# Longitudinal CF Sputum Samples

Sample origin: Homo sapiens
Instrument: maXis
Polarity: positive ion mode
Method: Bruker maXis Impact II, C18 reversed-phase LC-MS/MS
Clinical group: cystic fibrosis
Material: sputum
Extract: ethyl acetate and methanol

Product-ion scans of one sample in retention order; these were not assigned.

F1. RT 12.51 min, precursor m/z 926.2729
DOMINANT: 355.0695 371.1002 922.0069
MAJOR: 299.0660 300.0574 372.1011 373.0959 429.0825 923.0111
MINOR: 430.0843

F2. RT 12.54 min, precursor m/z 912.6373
DOMINANT: 912.6401
MINOR: 283.0182 909.5411
TRACE: 157.0814 183.1008 224.0580 303.0101 381.1864 628.5310 740.5464

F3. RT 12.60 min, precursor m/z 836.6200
DOMINANT: 184.0732
MAJOR: 652.6031 776.5878 836.6091
MINOR: 353.1582 653.5500 653.6031 654.5682 768.5021 777.5814

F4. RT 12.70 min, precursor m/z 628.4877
DOMINANT: 560.5020
MINOR: 561.5096 562.5159
TRACE: 123.0424 181.0828 193.0825 223.1298 329.1563 367.1765 561.7944

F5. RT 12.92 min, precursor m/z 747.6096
DOMINANT: 184.0729
MINOR: 703.4686
TRACE: 120.9643 164.0096 185.0753 279.2667 605.4924 605.5469 606.4960 704.4695

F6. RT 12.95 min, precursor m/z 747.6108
DOMINANT: 184.0729
MINOR: 703.4678
TRACE: 164.0084 185.0762 361.2713 387.2946 605.4872 605.5496 704.4695 707.4921

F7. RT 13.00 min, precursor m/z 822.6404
DOMINANT: 184.0726
MINOR: 146.9811 763.5563 764.5775 820.6160 822.6396
TRACE: 185.0777 637.5430 761.5415 762.5402

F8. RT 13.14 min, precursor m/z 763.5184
DOMINANT: 184.0730
MINOR: 101.0712 146.9810 705.4805 707.5027
TRACE: 185.0756 561.5169 603.5413 697.5160 708.4970

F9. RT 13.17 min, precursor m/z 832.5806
DOMINANT: 184.0723 832.5867
MAJOR: 649.5153 773.5052
MINOR: 146.9813 650.5187 774.5114 774.5598 776.5922
TRACE: 185.0784

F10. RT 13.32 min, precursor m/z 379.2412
DOMINANT: 184.0718
MAJOR: 256.0004
MINOR: 107.0836 214.9360 237.9977 260.2362 262.2508 274.0044 369.2396 369.7391

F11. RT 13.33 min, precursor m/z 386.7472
DOMINANT: 184.0729
MAJOR: 256.0012
MINOR: 237.9909 264.2672 274.0171
TRACE: 214.9399 258.0066 284.1053 356.2313 365.2310

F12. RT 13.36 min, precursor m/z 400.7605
DOMINANT: 184.0729 312.0254
MAJOR: 104.1067 256.0051 264.2654 331.2199 335.1659 338.1798 355.1913
MINOR: 333.1501

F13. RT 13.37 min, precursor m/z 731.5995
DOMINANT: 184.0730
MAJOR: 337.2736 339.2878
MINOR: 338.2789
TRACE: 185.0766 307.2999 340.2886 392.2868 587.5407 588.5421

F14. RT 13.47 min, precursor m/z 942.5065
DOMINANT: 136.0774 605.5461 940.5063 942.4927
MAJOR: 216.0936 603.5342 657.2132 742.5342 889.4860 938.9872

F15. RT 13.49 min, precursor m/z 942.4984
DOMINANT: 229.1287 257.1200 605.5569 942.4995
MAJOR: 337.2666 359.1623 870.1096 883.0146 896.0670 940.8359

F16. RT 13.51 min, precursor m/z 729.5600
DOMINANT: 337.2712
MAJOR: 184.0713 339.2869 392.2909
MINOR: 120.0797 338.2775 340.2904 365.3068 390.2813 587.5423

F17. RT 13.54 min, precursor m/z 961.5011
DOMINANT: 959.9637
MINOR: 172.0735 627.5297 630.5466 805.1077 836.0113 891.0731 943.6870 957.6695 959.7339

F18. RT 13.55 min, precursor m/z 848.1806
DOMINANT: 808.0034
MAJOR: 110.0699 184.0720 185.1630
MINOR: 86.0932 169.0965 213.1568 351.2155 381.1503 808.9956

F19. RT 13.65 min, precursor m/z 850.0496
DOMINANT: 808.0014
MAJOR: 850.0406
MINOR: 808.9971
TRACE: 86.0973 245.1367 485.4536 642.3398 692.3493 769.6803 848.3237

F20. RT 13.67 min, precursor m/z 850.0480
DOMINANT: 808.0010
MINOR: 185.1617 217.1397 227.1192 372.6849 809.0056 841.9262
TRACE: 247.0562 527.2568 673.6439

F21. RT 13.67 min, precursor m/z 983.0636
DOMINANT: 922.0104
MINOR: 922.0994 923.0029
TRACE: 497.4590 680.8116 730.3098 750.4177 767.4035 788.4077 864.9060

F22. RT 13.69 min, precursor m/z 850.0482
DOMINANT: 807.9972
MINOR: 110.0702 224.1108 809.0007
TRACE: 101.0912 120.0825 468.2260 529.8215 546.3945 675.9775

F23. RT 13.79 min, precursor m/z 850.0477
DOMINANT: 807.9986
MINOR: 809.0058 850.0447
TRACE: 132.9979 155.0839 169.0509 184.0838 382.9805 471.2300 672.9874

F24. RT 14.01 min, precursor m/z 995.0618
DOMINANT: 922.0112
MINOR: 923.0027 923.0566
TRACE: 181.0828 592.0001 644.8457 760.2419 824.8929 876.9164 924.0128
